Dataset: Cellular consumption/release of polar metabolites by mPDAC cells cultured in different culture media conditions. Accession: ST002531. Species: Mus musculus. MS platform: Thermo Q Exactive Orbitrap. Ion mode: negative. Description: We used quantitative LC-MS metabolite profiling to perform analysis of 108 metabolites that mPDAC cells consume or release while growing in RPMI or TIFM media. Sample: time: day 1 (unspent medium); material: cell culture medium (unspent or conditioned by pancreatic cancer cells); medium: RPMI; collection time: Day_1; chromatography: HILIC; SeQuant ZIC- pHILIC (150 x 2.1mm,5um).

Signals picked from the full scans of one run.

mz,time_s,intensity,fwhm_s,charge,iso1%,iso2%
171.104,149,1.0e5,11,-,-,-
431.232,149,7.9e4,7,1,40,-
285.128,149,7.3e4,6,-,-,-
241.086,149,5.4e4,5,-,-,-
365.200,149,5.3e4,11,-,-,-
360.242,149,4.9e4,8,-,-,-
228.162,149,3.9e4,7,-,-,-
226.020,149,3.8e4,11,-,-,-
203.094,149,3.0e4,6,-,-,-
273.152,149,2.5e4,15,-,-,-
423.939,149,2.5e4,20,-,-,-
229.110,149,2.4e4,10,-,-,-
243.089,149,2.4e4,11,-,-,-
93.010,149,2.2e4,41,-,-,-
190.146,150,1.9e5,8,-,-,-
145.088,150,8.6e4,7,-,-,-
349.205,150,8.3e4,26,1,36,-
291.162,150,8.1e4,10,1,21,-
77.015,150,6.8e4,45,-,-,-
154.088,150,6.1e4,10,-,-,-
165.057,150,6.0e4,5,-,-,-
187.099,150,4.9e4,18,-,-,-
205.110,150,4.8e4,6,-,-,-
243.126,150,4.4e4,10,-,-,-
301.123,150,3.8e4,10,-,-,-
197.083,150,3.7e4,8,-,-,-
227.094,150,3.6e4,12,-,-,-
144.963,150,3.4e4,5,-,-,-
185.120,150,2.1e4,13,-,-,-
183.104,150,2.0e4,5,-,-,-
129.057,151,1.1e5,16,-,-,-
115.077,151,1.1e5,6,-,-,-
149.062,151,8.3e4,8,-,-,-
211.099,151,8.1e4,10,-,-,-
185.029,151,6.2e4,7,-,-,-
215.094,151,4.8e4,12,-,-,-
172.072,151,4.6e4,5,-,-,-
351.221,151,4.2e4,7,-,-,-
241.146,151,3.7e4,10,-,-,-
417.216,151,3.4e4,6,-,-,-
157.088,151,3.3e4,14,-,-,-
165.021,151,3.1e4,14,-,-,-
217.110,151,2.9e4,11,-,-,-
372.159,151,2.5e4,7,-,-,-
333.114,151,2.4e4,6,-,-,-
213.115,151,2.4e4,10,-,-,-
208.074,151,2.0e4,5,-,-,-
192.947,152,4.9e4,6,-,-,-
309.104,152,4.6e4,10,-,-,-
271.063,152,3.0e4,12,-,-,-
199.099,152,3.0e4,11,-,-,-
213.078,152,3.0e4,15,-,-,-
201.079,152,3.0e4,15,-,-,-
135.077,152,2.6e4,5,-,-,-
146.960,152,2.1e4,6,-,-,-
261.136,153,7.1e4,10,-,-,-
170.084,154,2.1e4,25,-,-,-
145.050,156,6.1e4,10,-,-,-
140.920,156,3.2e4,31,-,-,-
102.057,157,5.4e4,42,-,-,-
239.999,157,2.6e4,13,-,-,-
116.026,157,2.2e4,11,-,-,-
194.941,157,2.1e4,47,-,-,-
199.063,157,2.0e4,20,-,-,-
172.099,157,1.9e4,16,-,-,-
103.016,157,1.9e4,52,-,-,-
81.046,158,2.1e4,34,-,-,-
208.936,159,1.1e5,41,-,-,-
154.948,159,6.8e4,38,-,-,-
135.046,159,6.3e4,12,-,-,-
114.935,159,5.8e4,63,-,-,-
199.009,159,4.2e4,16,-,-,-
112.986,159,4.1e4,10,-,-,-
91.031,159,4.0e4,16,-,-,-
185.083,159,3.5e4,23,-,-,-
115.005,159,3.2e4,12,-,-,-
195.090,159,1.9e4,13,-,-,-
213.965,160,1.5e5,13,-,-,-
117.930,160,1.4e5,65,1,12,-
228.934,160,3.7e4,35,-,-,-
146.988,160,2.5e4,13,-,-,-
134.974,160,2.0e4,52,-,-,-
214.990,162,1.6e5,14,-,-,-
232.926,162,9.8e4,39,-,-,-
210.933,162,4.1e4,37,-,-,-
116.908,162,3.3e4,13,-,-,-
203.004,162,2.7e4,13,-,-,-
164.037,162,2.4e4,14,-,-,-
162.895,162,1.9e4,13,-,-,-
99.926,162,1.9e4,28,-,-,-
148.996,163,5.4e4,14,-,-,-
184.063,163,3.2e4,51,-,-,-
137.025,163,3.2e4,36,-,-,-
296.949,163,3.1e4,18,-,-,-
104.004,163,2.7e4,11,-,-,-
359.033,163,2.0e4,10,-,-,-
216.987,164,6.0e4,14,-,-,-
151.041,164,3.7e4,13,-,-,-
334.969,164,2.8e4,17,-,-,-
376.894,164,2.5e4,11,-,-,-
192.068,164,2.1e4,13,-,-,-
258.939,165,5.8e4,16,-,-,-
223.003,165,5.3e4,13,-,-,-
256.991,165,5.2e4,14,-,-,-
118.905,165,3.4e4,14,-,-,-
222.019,165,2.4e4,14,-,-,-
195.068,165,2.3e4,11,-,-,-
865.162,165,1.9e4,14,-,-,-
171.013,166,8.7e4,17,-,-,-
206.024,166,3.7e4,13,-,-,-
284.020,166,3.6e4,11,-,-,-
162.961,166,2.9e4,31,-,-,-
147.031,166,2.1e4,25,-,-,-
266.668,166,2.0e4,12,-,-,-
164.048,168,4.0e4,11,-,-,-
178.967,168,2.1e4,39,-,-,-
260.937,169,6.0e4,17,-,-,-
78.959,169,5.3e4,14,-,-,-
91.023,169,5.0e4,18,-,-,-
187.063,169,2.3e4,28,-,-,-
350.359,169,1.9e4,31,-,-,-
76.971,170,1.1e5,22,-,-,-
115.004,170,3.9e4,16,-,-,-
638.183,170,2.9e4,25,-,-,-
335.072,170,2.0e4,10,-,-,-
292.202,170,1.9e4,39,-,-,-
173.959,171,9.3e4,42,-,-,-
551.081,171,6.1e4,12,1,28,-
194.898,171,2.1e4,21,-,-,-
130.052,171,2.0e4,65,-,-,-
257.927,171,2.0e4,30,-,-,-
184.969,172,4.3e4,66,-,-,-
424.070,172,2.8e4,8,-,-,-
307.121,172,2.7e4,16,-,-,-
174.956,174,6.3e4,40,-,-,-
158.083,174,2.7e4,19,-,-,-
165.057,174,2.5e4,16,-,-,-
235.955,175,1.2e5,36,-,-,-
139.065,175,6.7e4,16,-,-,-
80.917,175,3.4e4,46,-,-,-
78.919,175,2.8e4,60,-,-,-
499.153,175,2.3e4,23,-,-,-
545.028,176,3.5e4,19,-,-,-
310.904,176,3.4e4,29,-,-,-
360.891,176,2.1e4,43,-,-,-
338.898,176,1.9e4,41,-,-,-
350.863,177,8.0e4,37,-,-,-
118.928,177,4.0e4,44,-,-,-
335.905,178,2.4e4,53,-,-,-
252.886,180,5.0e4,23,-,-,-
270.891,180,4.0e4,30,-,-,-
414.879,180,3.0e4,40,-,-,-
176.896,180,2.1e4,54,-,-,-
178.052,181,4.1e4,12,-,-,-
337.901,181,2.4e4,45,-,-,-
351.863,181,2.2e4,36,-,-,-
398.876,181,2.0e4,29,-,-,-
138.020,181,2.0e4,45,-,-,-
274.882,182,5.6e4,53,-,-,-
254.884,183,4.9e4,42,-,-,-
335.040,183,2.0e4,5,-,-,-
253.219,183,1.9e4,25,-,-,-
86.000,185,4.2e4,36,-,-,-
141.925,186,4.1e4,35,-,-,-
122.968,188,5.9e4,226,-,-,-
164.985,188,3.5e4,31,-,-,-
197.105,189,1.0e5,13,-,-,-
105.001,189,8.1e4,250,-,-,-
777.638,189,3.2e4,16,-,-,-
138.971,189,1.9e4,35,-,-,-
159.550,191,3.5e4,23,-,-,-
424.085,191,2.7e4,8,-,-,-
865.168,191,2.1e4,22,-,-,-
335.078,191,2.0e4,6,-,-,-
753.649,192,2.6e4,15,-,-,-
75.003,193,4.8e4,10,-,-,-
159.491,193,1.9e4,11,-,-,-
485.137,194,2.4e4,40,-,-,-
159.557,194,1.9e4,8,-,-,-
188.988,195,6.6e4,17,-,-,-
98.950,195,4.1e4,11,-,-,-
638.215,195,2.7e4,11,-,-,-
216.855,195,2.0e4,45,-,-,-
662.403,197,2.0e4,13,-,-,-
163.989,198,2.1e4,45,-,-,-
235.123,199,1.8e4,15,-,-,-
160.951,202,2.7e4,17,-,-,-
75.000,202,2.0e4,25,-,-,-
336.330,203,3.4e4,23,-,-,-
130.931,203,2.1e4,15,-,-,-
165.042,204,2.7e4,11,-,-,-
93.009,204,2.0e4,29,-,-,-
159.611,204,1.8e4,22,-,-,-
115.922,205,3.2e4,14,-,-,-
668.254,205,2.0e4,10,-,-,-
379.912,205,2.0e4,13,-,-,-
553.843,205,1.9e4,5,-,-,-
480.868,205,1.8e4,16,-,-,-
132.924,206,2.1e5,83,-,-,-
163.114,206,1.4e5,24,1,18,-
75.012,206,1.2e5,5,-,-,-
75.003,206,6.9e4,11,-,-,-
149.062,206,3.1e4,8,-,-,-
171.104,206,2.7e4,19,-,-,-
85.005,206,2.2e4,16,-,-,-
138.021,206,1.9e4,37,-,-,-
143.109,208,1.2e5,19,-,-,-
154.088,208,1.0e5,13,-,-,-
115.077,208,9.1e4,7,-,-,-
171.013,208,3.0e4,10,-,-,-
133.925,208,2.6e4,27,-,-,-
260.131,208,2.3e4,12,-,-,-
753.652,208,2.0e4,19,-,-,-
91.023,209,4.1e4,15,-,-,-
360.242,209,3.1e4,6,-,-,-
285.128,209,2.8e4,6,-,-,-
291.162,209,2.6e4,11,-,-,-
553.884,209,2.2e4,6,-,-,-
423.939,209,1.8e4,31,-,-,-
135.046,210,2.0e5,6,-,-,-
164.048,210,1.1e5,6,-,-,-
185.083,210,5.5e4,7,-,-,-
351.221,210,5.2e4,8,-,-,-
431.232,210,4.4e4,7,-,-,-
187.063,210,3.3e4,7,-,-,-
372.160,210,3.3e4,10,-,-,-
157.088,210,3.0e4,8,-,-,-
199.099,210,2.6e4,11,-,-,-
161.083,210,2.4e4,7,-,-,-
301.123,210,2.3e4,5,-,-,-
112.986,210,2.0e4,52,-,-,-
393.044,210,2.0e4,7,-,-,-
309.104,211,1.4e5,6,-,-,-
261.136,211,1.1e5,7,-,-,-
307.122,211,1.1e5,7,-,-,-
545.028,211,9.4e4,10,1,27,-
192.068,211,7.2e4,6,-,-,-
171.068,211,5.3e4,10,-,-,-
101.062,211,5.1e4,6,-,-,-
417.216,211,4.1e4,10,-,-,-
157.052,211,3.9e4,10,-,-,-
143.072,211,3.5e4,12,-,-,-
365.200,211,3.3e4,10,-,-,-
241.147,211,3.1e4,6,-,-,-
172.099,211,3.0e4,6,-,-,-
349.205,211,2.9e4,11,-,-,-
133.088,211,2.8e4,5,-,-,-
209.047,211,2.7e4,6,-,-,-
215.116,211,2.4e4,5,-,-,-
173.047,211,2.3e4,5,-,-,-
151.041,211,2.3e4,5,-,-,-
207.118,211,2.3e4,7,-,-,-
201.078,211,2.2e4,14,-,-,-
523.379,211,2.0e4,30,-,-,-
109.997,211,2.0e4,16,-,-,-
189.115,211,1.9e4,5,-,-,-
158.083,212,9.7e4,7,-,-,-
164.901,212,4.9e4,7,-,-,-
159.104,212,4.8e4,7,-,-,-
125.036,212,4.1e4,8,-,-,-
159.068,212,3.8e4,7,-,-,-
178.967,212,3.5e4,8,-,-,-
201.115,212,3.1e4,16,-,-,-
123.057,212,2.5e4,11,-,-,-
405.162,212,2.2e4,5,-,-,-
162.904,214,9.1e4,7,-,-,-
241.085,214,8.1e4,7,-,-,-
194.078,214,3.4e4,7,-,-,-
180.070,215,3.2e4,8,-,-,-
142.959,215,2.9e4,8,-,-,-
188.037,216,9.1e4,8,-,-,-
75.017,216,4.1e4,28,-,-,-
150.067,216,3.5e4,6,-,-,-
75.012,216,3.5e4,6,-,-,-
293.108,216,2.9e4,11,-,-,-
104.004,216,2.4e4,11,-,-,-
129.093,216,1.9e4,48,-,-,-
144.046,216,1.9e4,10,-,-,-
125.901,217,1.2e5,17,-,-,-
216.832,217,5.7e4,12,-,-,-
144.917,217,3.3e4,24,-,-,-
141.925,217,2.9e4,22,-,-,-
247.120,217,2.8e4,10,-,-,-
368.023,217,2.5e4,6,-,-,-
107.935,218,2.0e5,17,-,-,-
212.836,218,1.2e5,11,-,-,-
127.898,218,1.1e5,18,-,-,-
205.834,218,1.0e5,12,-,-,-
132.869,218,4.8e4,13,-,-,-
207.832,218,4.7e4,10,-,-,-
167.853,218,4.3e4,19,-,-,-
205.869,218,2.9e4,8,-,-,-
154.944,218,2.2e4,16,-,-,-
203.870,218,2.1e4,11,-,-,-
340.996,218,2.0e4,42,-,-,-
199.955,218,1.9e4,46,-,-,-
114.937,220,1.5e5,16,-,-,-
116.935,220,8.6e4,16,-,-,-
198.866,220,7.3e4,10,-,-,-
132.930,220,3.9e4,20,-,-,-
94.984,220,3.2e4,28,-,-,-
424.049,220,3.1e4,8,-,-,-
195.915,220,2.6e4,21,-,-,-
207.109,220,2.5e4,10,-,-,-
187.868,220,2.1e4,12,-,-,-
178.817,220,2.1e4,19,-,-,-
464.307,220,1.9e4,15,-,-,-
214.834,221,1.2e5,13,-,-,-
130.932,221,9.0e4,14,-,-,-
203.836,221,8.8e4,13,-,-,-
195.062,221,7.1e4,10,-,-,-
114.902,221,3.3e4,14,-,-,-
128.998,221,3.0e4,12,-,-,-
166.995,221,3.0e4,19,-,-,-
638.178,221,2.8e4,11,-,-,-
116.960,221,2.4e4,103,-,-,-
169.851,222,6.3e4,23,-,-,-
662.394,222,1.9e4,17,-,-,-
375.034,223,9.4e4,15,1,25,-
604.996,223,5.7e4,16,1,31,-
75.016,223,4.3e4,19,-,-,-
415.026,223,2.8e4,15,-,-,-
729.094,223,2.6e4,7,-,-,-
352.044,223,2.4e4,12,-,-,-
94.972,223,2.2e4,13,-,-,-
176.022,224,1.2e5,12,-,-,-
242.015,224,6.4e4,11,-,-,-
187.907,224,6.1e4,22,-,-,-
206.050,224,4.9e4,10,-,-,-
159.551,224,3.2e4,13,-,-,-
613.734,224,2.3e4,12,-,-,-
134.866,224,2.3e4,19,-,-,-
662.403,224,2.2e4,23,-,-,-
171.849,224,2.0e4,18,-,-,-
116.036,224,2.0e4,33,-,-,-
335.050,224,2.0e4,7,-,-,-
159.607,224,1.8e4,31,-,-,-
229.041,226,3.7e4,15,-,-,-
146.927,226,2.1e4,18,-,-,-
124.992,227,2.1e5,5,-,-,-
103.016,227,1.8e4,42,-,-,-
211.063,228,3.3e4,13,-,-,-
638.189,228,2.7e4,23,-,-,-
176.040,228,2.6e4,11,-,-,-
186.115,228,2.5e4,15,-,-,-
176.524,229,2.2e4,15,-,-,-
298.959,230,1.1e5,10,-,-,-
76.971,230,1.0e5,9,-,-,-
101.025,230,4.2e4,17,-,-,-
77.015,232,6.4e4,21,-,-,-
126.988,232,3.2e4,9,-,-,-
376.937,232,2.0e4,10,-,-,-
228.933,233,3.8e4,162,-,-,-
159.549,233,3.5e4,27,-,-,-
424.083,233,2.7e4,9,-,-,-
145.052,234,1.8e5,11,-,-,-
205.093,234,2.8e4,13,-,-,-
523.376,234,1.9e4,31,-,-,-
125.901,235,3.8e4,27,-,-,-
141.925,235,2.4e4,6,-,-,-
189.042,235,2.1e4,11,-,-,-
139.077,237,3.4e4,12,-,-,-
865.179,238,2.1e4,13,-,-,-
357.034,239,3.4e4,13,-,-,-
638.198,239,2.9e4,10,-,-,-
379.146,239,2.7e4,13,-,-,-
205.161,239,2.1e4,16,-,-,-
137.988,239,2.0e4,6,-,-,-
553.864,239,2.0e4,8,-,-,-
147.031,240,4.9e4,12,-,-,-
159.067,240,4.8e4,25,-,-,-
94.978,240,4.3e4,12,-,-,-
138.068,241,2.8e4,16,-,-,-
181.052,243,5.7e4,12,-,-,-
143.036,244,2.1e4,55,-,-,-
159.608,244,1.8e4,34,-,-,-
192.090,245,4.1e4,12,-,-,-
150.057,245,3.8e4,14,-,-,-
87.046,245,3.4e4,39,-,-,-
368.031,245,2.8e4,14,-,-,-
427.998,245,1.9e4,12,-,-,-
350.020,246,6.1e4,13,1,20,-
255.090,246,3.2e4,20,-,-,-
440.876,246,1.9e4,30,-,-,-
248.082,247,5.2e4,8,-,-,-
159.550,247,3.1e4,28,-,-,-
138.057,247,2.0e4,19,-,-,-
133.043,247,2.0e4,11,-,-,-
349.024,247,1.9e4,13,-,-,-
292.202,249,1.9e4,18,-,-,-
188.941,250,6.7e4,171,-,-,-
104.004,250,2.2e4,31,-,-,-
140.979,250,2.0e4,10,-,-,-
335.074,250,1.9e4,7,-,-,-
85.030,251,4.7e4,133,-,-,-
119.977,251,2.0e4,12,-,-,-
200.033,251,2.0e4,8,-,-,-
93.010,251,1.9e4,56,-,-,-
133.993,252,1.7e5,12,-,-,-
193.102,252,2.2e4,25,-,-,-
